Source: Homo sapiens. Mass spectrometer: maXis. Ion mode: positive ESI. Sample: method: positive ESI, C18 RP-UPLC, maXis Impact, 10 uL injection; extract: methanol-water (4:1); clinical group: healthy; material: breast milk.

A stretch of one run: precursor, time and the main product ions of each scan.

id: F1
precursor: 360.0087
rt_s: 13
mz: [97.0300,124.9925,127.0395,140.0242,140.9878,143.0176,146.0231,155.0245,158.9953,161.0299,170.0339,170.9963,173.0281,177.0067,182.0331,189.0073,191.0383,200.0436,201.0040,213.0105,219.0202,237.0289,261.0289,263.0618,272.0638,279.0382,297.0505,321.0479]
abundance: [165,84,82,111,94,143,138,110,109,159,213,109,121,93,520,118,999,222,218,110,340,185,519,193,83,501,116,134]

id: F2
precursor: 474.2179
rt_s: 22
mz: [85.0273,86.0965,87.0998,97.0282,132.0777,132.1017,133.1049,145.0495,163.0600]
abundance: [40,446,81,95,77,999,124,84,75]

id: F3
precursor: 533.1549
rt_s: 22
mz: [182.0342,191.0391,200.0442,242.0562,261.0303,263.0604,272.0650,279.0374,281.0688,321.0515,323.0833,332.0829,344.0852,353.0925,362.0968,363.1015,381.0682]
abundance: [177,377,282,37,77,282,355,90,176,128,32,54,100,353,999,112,38]

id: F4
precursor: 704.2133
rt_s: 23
mz: [145.0499,163.0603,325.1127,353.0910,362.0973,365.1059,366.1093]
abundance: [48,114,48,44,258,999,53]

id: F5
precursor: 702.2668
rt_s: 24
mz: [127.0398,145.0495,163.0601,272.0666,281.0701,325.1148,326.1170,343.1246,353.0916,362.0970,363.0981,365.1057]
abundance: [47,150,504,94,80,244,47,75,127,999,56,150]

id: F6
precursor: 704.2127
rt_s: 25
mz: [145.0497,163.0598,325.1130,353.0917,362.0965,365.1057,366.1090]
abundance: [44,108,45,48,248,999,61]

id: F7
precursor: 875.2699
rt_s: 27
mz: [353.0926,362.0967,363.0975,533.1534,533.6536]
abundance: [35,999,96,120,60]

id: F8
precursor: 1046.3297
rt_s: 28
mz: [163.0623,325.1135,343.1227,362.0962,363.0985,364.0946,365.1048,366.1103,366.1379,533.1556,533.6550,534.1596]
abundance: [61,95,81,999,72,35,239,37,34,486,182,82]

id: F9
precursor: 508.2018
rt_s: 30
mz: [85.0347,120.0814,121.0823,127.0379,131.0494,138.0530,166.0856,167.0882,347.0856,365.1067]
abundance: [32,913,139,32,41,31,999,83,33,162]

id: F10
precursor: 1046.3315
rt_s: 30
mz: [163.0603,325.1147,343.1208,362.0968,363.1041,365.1035,533.1543,533.6530,534.1546]
abundance: [88,46,41,999,46,147,428,162,51]

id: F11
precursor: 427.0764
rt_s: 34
mz: [98.9770,124.9892,140.0853,142.9990,170.9967,177.0053,185.0102,191.0349,201.0077,213.0043,215.0276,219.0208,231.0205,237.0276,242.0935,255.0470,261.0287,262.0295,272.0648,279.0380,280.0380,281.0380,297.0520,321.0513,365.1234]
abundance: [75,68,49,79,247,81,81,50,279,129,50,127,102,143,64,65,626,177,61,999,85,73,91,48,55]

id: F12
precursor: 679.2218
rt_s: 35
mz: [337.1027,365.1063,366.1079,367.1095]
abundance: [105,999,134,36]

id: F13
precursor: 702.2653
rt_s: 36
mz: [127.0411,145.0496,163.0598,263.0578,272.0649,281.0680,325.1117,343.1225,344.0872,353.0921,362.0967,363.0979,365.1048]
abundance: [32,154,444,41,111,61,134,49,34,117,999,62,183]

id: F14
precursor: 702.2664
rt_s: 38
mz: [127.0389,145.0499,163.0606,164.0630,191.0419,200.0452,263.0585,272.0642,281.0700,325.1121,343.1240,344.0826,353.0933,362.0971,363.0969,365.1046]
abundance: [57,147,399,44,33,32,69,89,93,124,35,43,141,999,66,206]

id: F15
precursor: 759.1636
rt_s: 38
mz: [143.0119,161.0176,261.0290,262.0339,272.0683,279.0396,280.0376,321.0525,322.0528,365.0977,393.0726,411.0230,417.0471,418.0503,419.0463,433.9481,435.0646,436.0599,437.0526,469.5591,483.1010,484.1004,485.1236,557.1400,574.9844,603.1415,606.1495,759.1649]
abundance: [76,96,196,82,82,372,80,750,95,144,129,66,488,89,127,66,217,64,164,62,999,126,65,77,57,549,66,56]

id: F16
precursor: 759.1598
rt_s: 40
mz: [189.0063,261.0275,279.0403,321.0490,322.0608,353.0955,357.0397,365.1158,366.1359,378.0278,381.0592,381.1078,397.0711,417.0461,419.0431,435.0597,437.0532,441.0893,483.1017,484.1225,485.1132,492.5984,512.5673,603.1537,604.1404]
abundance: [53,310,483,856,91,51,83,61,58,56,54,69,57,364,53,488,99,83,999,110,100,54,77,448,192]

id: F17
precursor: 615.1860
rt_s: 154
mz: [301.0724,302.0754,337.1049,338.1120]
abundance: [217,53,999,220]

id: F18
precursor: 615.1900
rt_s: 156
mz: [301.0718,332.9577,337.1047,338.1083]
abundance: [105,31,999,167]

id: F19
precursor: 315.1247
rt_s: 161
mz: [105.0344,116.9738,117.9730,131.0000,149.0606,149.0851,150.0675,164.9862,180.9776,218.9939,219.9119,231.0870,288.9067]
abundance: [437,72,54,60,999,104,223,75,49,50,61,77,50]

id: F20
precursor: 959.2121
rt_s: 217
mz: [172.1255,183.1483,211.1426,217.0897,241.1503,258.1575,286.1790,287.1942,337.0978,385.2477,447.5433,572.3099,590.7615,622.0267,672.8467,712.8096,726.0768,755.6862,763.8666,787.6301,809.3854,825.6140,834.8871,858.4100,859.3810,859.4337,930.4617,942.9074]
abundance: [65,233,318,96,66,61,999,135,65,61,82,64,61,97,73,79,68,63,75,78,78,77,86,130,64,66,102,94]

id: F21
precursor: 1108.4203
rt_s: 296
mz: [101.0678,183.1479,198.1214,200.1110,203.0584,211.1427,226.1184,227.1222,245.1227,248.1230,309.2275,323.1902,328.1569,329.1682,343.1857,345.1760,346.1777,436.2531,437.2576,487.2701,508.2323,555.3111,556.3110,581.3190,598.3242,780.4271,781.4240,1015.5925]
abundance: [138,329,137,86,75,141,761,95,73,175,79,104,85,89,85,999,190,237,100,82,84,103,108,100,100,89,188,97]

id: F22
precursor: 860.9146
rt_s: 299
mz: [110.0690,169.1335,181.0977,183.1488,197.1294,198.1228,211.1437,226.1201,226.1563,257.1261,309.1490,323.1691,325.1879,326.1929,327.1691,339.1996,354.1732,391.2397,436.2495,507.2159,598.3218,604.3417,606.3522,624.3660,663.4169,729.3977,784.4556,812.4216]
abundance: [190,176,131,575,195,183,300,999,219,132,126,259,212,144,119,302,303,119,344,219,150,196,150,140,127,138,151,144]

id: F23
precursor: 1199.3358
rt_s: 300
mz: [211.1449,226.1181,227.1199,244.1660,260.1028,323.1696,324.1664,339.2007,388.1656,436.2540,437.2507,440.2560,452.2805,469.2754,470.2413,488.2681,511.2820,598.2938,624.3710,640.3782,687.3790,687.8769,688.3831,697.3660,893.9775,999.5595,1059.6210,1060.5962]
abundance: [233,999,149,286,137,224,170,255,206,450,155,197,162,276,180,141,318,134,267,153,779,670,207,255,147,144,251,143]

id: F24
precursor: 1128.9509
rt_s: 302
mz: [101.0710,183.1487,198.1270,211.1440,212.1457,217.0820,226.1168,227.1181,230.1066,257.1267,260.1051,305.1602,323.1730,354.1809,422.2325,436.2571,453.2435,470.2529,487.2654,598.3076,662.4140,663.3945,697.3763,702.3882,784.9446,862.4723,907.1384,1080.3273]
abundance: [206,329,170,356,194,182,999,188,208,169,204,168,296,180,153,479,184,225,165,342,168,149,274,149,170,190,172,149]

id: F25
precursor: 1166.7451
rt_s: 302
mz: [110.0711,183.1495,198.1233,211.1434,226.1186,226.1550,309.1531,323.1724,327.1684,339.2025,354.1810,436.2534,437.2579,453.2408,470.2429,511.2865,533.3086,598.2997,624.3714,625.3681,626.3749,640.3762,640.8808,663.4099,753.4426,1016.3334,1059.6172,1143.6517]
abundance: [147,430,230,541,999,143,174,326,173,150,171,372,166,153,207,257,153,155,159,138,139,241,141,145,137,138,206,159]

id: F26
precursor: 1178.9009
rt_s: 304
mz: [129.1010,183.1484,198.1240,211.1423,226.1195,226.1601,227.1265,286.1756,309.1537,323.1714,325.1845,341.1805,342.1832,354.1752,422.2379,436.2555,470.2352,507.2252,511.2822,512.2961,534.3114,575.3365,640.3798,788.4107,905.4835,907.4949,1059.6190,1060.6252]
abundance: [114,225,189,338,999,118,110,142,154,178,145,468,182,116,121,280,191,118,146,125,114,99,117,135,162,108,192,103]

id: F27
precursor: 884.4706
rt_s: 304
mz: [101.0699,129.0678,130.0669,181.0956,183.1485,184.1531,198.1231,211.1443,212.1381,217.1328,226.1190,227.1225,230.1114,261.1302,323.1714,324.2234,327.1654,339.2014,341.1801,342.1819,388.1669,436.2448,440.2520,452.2854,624.3702,640.3803,697.3769,862.4929]
abundance: [118,115,150,131,432,153,372,409,184,140,999,112,112,118,190,175,135,121,171,164,124,151,113,113,135,232,116,118]

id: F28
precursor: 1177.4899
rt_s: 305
mz: [183.1534,211.1405,226.1200,227.1220,309.1632,323.1769,327.1671,341.1843,342.1775,422.2422,436.2529,437.2647,464.2249,470.2379,475.7757,493.2803,507.2226,511.2869,512.2886,533.3242,574.8282,598.3021,624.3718,640.3651,721.4184,905.4858,946.5201,1059.6167]
abundance: [155,340,999,134,167,172,171,438,218,122,351,209,122,162,153,127,134,239,125,184,131,201,325,160,144,139,158,228]

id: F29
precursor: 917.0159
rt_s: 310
mz: [110.0701,183.1490,198.1244,211.1434,217.1327,226.1189,226.1540,227.1232,323.1711,327.1640,354.1775,365.2094,408.2577,436.2537,470.2404,507.2247,511.2918,533.3089,574.8328,583.8395,584.3376,598.2983,624.3684,640.3783,640.8760,697.3681,753.4443,862.4739]
abundance: [201,644,176,458,192,999,190,201,310,162,310,136,139,257,128,202,225,148,157,157,136,150,316,407,140,179,175,166]

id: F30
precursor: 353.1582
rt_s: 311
mz: [105.0819,177.0964,196.9078,197.0266,201.0379,231.9776,233.0678,250.8498,265.9170,271.9813,310.9167,310.9719,331.2126,353.1592]
abundance: [99,65,66,60,67,83,60,85,86,87,63,65,60,999]

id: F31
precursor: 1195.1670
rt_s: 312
mz: [183.1484,211.1457,226.1187,226.1553,268.1295,286.1390,309.1560,323.1697,327.1637,371.2257,381.2115,399.2221,436.2540,437.2584,440.2520,448.2323,470.2448,507.2241,511.2891,552.3120,572.3353,598.2996,624.3737,697.3724,1059.6228,1060.6196,1143.6476,1144.6548]
abundance: [431,327,999,195,544,567,159,170,222,225,385,378,428,172,176,160,190,236,289,166,156,181,241,179,175,175,229,186]

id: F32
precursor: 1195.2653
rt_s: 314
mz: [183.1485,198.1265,211.1452,226.1177,268.1298,286.1407,298.1771,309.1577,323.1728,327.1691,354.1801,371.2332,381.2137,399.2242,426.2346,436.2541,470.2422,511.2893,572.3351,598.2987,624.3734,697.3730,862.4738,905.4647,946.5286,1060.6221,1143.6530,1144.6555]
abundance: [423,159,414,999,510,528,186,166,344,293,234,202,579,426,176,569,212,311,191,237,333,243,257,174,216,164,284,159]

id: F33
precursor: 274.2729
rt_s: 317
mz: [88.0752,88.1223,98.9727,102.0927,106.0849,110.9717,143.9561,151.9783,163.9570,192.9369,194.8605,194.9467,201.0090,214.1075,229.1108,230.2460,247.1422,256.2653,274.2721]
abundance: [58,25,25,71,74,21,28,22,36,23,22,25,23,22,22,95,24,210,999]

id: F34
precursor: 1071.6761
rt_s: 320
mz: [110.0697,115.0867,181.0956,183.1466,198.1233,211.1436,226.1184,226.1558,233.1319,252.1096,257.1233,282.1805,323.1699,327.1649,354.1818,436.2516,470.2416,485.2823,511.2887,519.2944,566.3250,578.2879,598.3001,624.3664,640.3754,697.3691,753.4415,862.4731]
abundance: [219,125,131,285,241,480,999,126,199,159,134,162,378,166,230,289,245,139,273,126,124,181,190,158,168,152,127,194]

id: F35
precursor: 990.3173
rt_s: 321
mz: [110.0725,181.0952,183.1499,197.1234,198.1214,211.1421,212.1490,217.1339,226.1194,226.1581,227.1199,280.1664,282.1794,323.1727,327.1641,354.1799,408.2610,426.2401,436.2523,511.2827,624.3762,640.3752,697.3611,784.9536,806.4520,850.7267,946.5250,955.7880]
abundance: [240,185,999,170,240,399,181,237,785,202,170,199,174,364,330,355,260,187,368,241,320,273,194,186,167,163,209,181]

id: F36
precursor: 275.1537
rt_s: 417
mz: [151.0298,177.0453,199.0078,202.0181,204.0594,211.0782,212.1424,239.1315,239.1767,240.1377,255.1653,257.1445,258.1456,261.1387,266.9648,275.1528]
abundance: [26,24,25,23,22,21,31,128,20,28,23,370,27,20,25,999]

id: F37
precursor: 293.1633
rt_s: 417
mz: [239.1304,240.1378,257.1410,258.1477,259.2628,262.0900,275.1539,275.2734,276.1566,280.6980,293.1626]
abundance: [148,58,344,75,33,33,999,35,180,45,384]

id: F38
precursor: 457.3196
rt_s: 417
mz: [167.0274,173.0165,233.0791,239.1332,257.1432,275.1524,276.1556,277.1870,279.1883,293.1660,294.1706,311.1802,312.1712]
abundance: [31,31,37,166,228,999,64,62,42,414,47,96,48]

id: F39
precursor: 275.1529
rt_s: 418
mz: [104.9869,132.9954,135.0435,135.0611,152.0254,161.0122,213.1662,215.1348,219.1749,224.1575,239.0963,239.1308,240.1396,241.1230,243.1222,245.1488,256.2665,257.1410,258.1555,275.1524]
abundance: [41,31,38,36,32,24,25,26,51,46,33,168,40,31,25,27,27,322,75,999]

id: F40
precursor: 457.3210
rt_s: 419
mz: [142.0769,146.0007,167.0552,188.8493,191.0512,202.0092,239.1359,243.9026,257.1093,257.1404,272.0966,275.1541,276.1588,277.1879,281.9670,284.1238,293.1632,294.1628,297.1959,303.0340,309.2186,311.1738,311.2545,321.2025,337.2009,340.1301,397.2077,455.2258]
abundance: [52,61,55,50,49,86,198,61,58,215,56,999,83,101,55,55,729,97,50,49,55,111,55,51,50,60,58,50]

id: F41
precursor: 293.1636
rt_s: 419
mz: [130.9942,144.9807,185.1270,190.1344,190.9594,192.1003,198.0846,217.0748,222.1435,239.1317,240.1456,257.1413,275.1239,275.1553,276.1586,278.1596,279.1526,291.1286,293.1602]
abundance: [49,40,56,43,37,37,54,47,41,184,53,303,71,999,133,34,51,55,364]

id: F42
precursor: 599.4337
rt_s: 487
mz: [193.0518,215.0255,283.2742,319.1555,319.1948,319.2596,320.1304,320.1884,322.2325,334.9139,337.2058,338.2056,339.2200,342.7214,350.9377,352.9537,355.2071,414.0497,444.1020,503.9488,542.7397,555.0085,580.2079]
abundance: [37,41,38,44,180,39,40,50,40,47,999,137,37,39,39,37,105,40,37,41,40,48,50]

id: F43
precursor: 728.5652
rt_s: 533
mz: [95.0894,97.1076,98.9896,137.1292,149.1327,165.0887,171.1132,183.1034,184.0749,185.0760,203.0577,264.2397,279.2720,284.8066,294.3186,298.8235,305.1729,322.9710,337.2741,338.2751,339.2892,392.2928,393.2991,542.5019,585.5275,623.6299,630.6149]
abundance: [67,57,102,52,65,71,59,54,999,87,65,64,83,55,133,63,74,75,802,260,275,113,64,72,100,52,58]

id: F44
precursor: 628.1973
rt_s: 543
mz: [149.0455,167.0540,223.0645,224.0698,225.0444,226.0428,266.9991,268.9797,281.0542,285.0093,286.0096,297.0887,299.0638,300.0612,301.0583,303.0219,341.0204,355.0712,356.0757,357.0723,359.0296,360.0269,371.1024,372.0972,373.0828,429.0964,430.0927,445.1187]
abundance: [50,105,451,79,323,72,160,62,103,250,92,82,536,117,66,176,174,999,296,124,349,66,135,75,99,71,43,41]

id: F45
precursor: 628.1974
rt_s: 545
mz: [149.0450,167.0579,207.0311,223.0640,224.0585,225.0434,227.0267,245.8379,281.0508,285.0182,286.0187,287.0151,297.0824,299.0641,300.0637,301.0568,303.0194,341.0176,355.0708,356.0763,357.0645,358.0651,359.0301,361.0382,371.1033,372.1011,373.0847,429.0904]
abundance: [57,124,53,478,76,228,51,53,191,276,87,56,83,504,173,121,84,76,999,420,96,77,265,58,98,124,159,129]

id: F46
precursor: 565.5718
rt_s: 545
mz: [163.0305,172.0084,173.0079,184.0787,261.8947,266.1393,281.2912,282.2818,283.2831,299.3087,309.3264,310.3121,311.3183,319.8339,327.3416,329.3441,359.0610,366.1113,436.2162,496.8282,562.3549]
abundance: [73,48,63,57,60,48,237,999,229,122,220,839,233,52,211,78,52,52,55,62,57]

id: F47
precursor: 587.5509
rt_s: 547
mz: [184.0764,191.1016,234.1879,264.2682,285.9548,295.0620,311.1699,324.9251,506.3896,587.5475]
abundance: [90,63,54,59,56,51,64,62,46,999]

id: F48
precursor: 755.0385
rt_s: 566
mz: [108.0896,113.0259,115.0758,117.0896,166.1239,184.0739,185.0779,225.0604,232.9948,234.1865,273.1745,294.3159,306.2828,307.3048,311.2285,329.2022,361.2747,363.2970,389.2556,389.3109,392.3019,447.3037,505.3422,571.5300,621.4135,679.4677,717.4073,737.5092]
abundance: [31,42,76,71,34,999,34,30,33,32,41,57,30,31,35,34,123,98,66,32,76,36,66,35,62,45,34,46]

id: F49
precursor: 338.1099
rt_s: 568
mz: [88.0808,147.1204,177.8612,186.1035,201.8632,202.8524,210.9153,232.8950,255.8568,272.8522,279.1870,290.8925,321.3192]
abundance: [999,599,484,509,557,490,745,551,497,763,612,478,696]

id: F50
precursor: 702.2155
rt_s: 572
mz: [167.0583,184.0738,223.0650,224.0661,225.0455,239.0979,267.0027,281.0538,285.0118,286.0090,297.0818,299.0627,300.0666,301.0624,303.0202,341.0217,342.0195,355.0714,356.0727,357.0720,359.0307,360.0312,361.0371,371.1042,373.0826,429.0894,430.0891,445.1198]
abundance: [106,419,470,66,297,59,97,156,295,111,119,685,181,73,159,153,83,999,335,173,453,109,72,191,91,284,87,78]

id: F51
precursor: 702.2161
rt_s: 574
mz: [167.0583,184.0748,223.0653,224.0674,225.0429,266.9995,268.9787,281.0515,285.0122,286.0183,297.0807,299.0635,300.0648,301.0642,303.0214,341.0217,342.0200,355.0727,356.0724,357.0710,359.0285,360.0313,361.0306,371.1060,372.1013,373.0861,429.0871,430.0921]
abundance: [159,415,381,92,184,82,55,101,215,70,77,478,85,74,178,103,81,999,320,116,401,117,68,273,96,49,189,72]
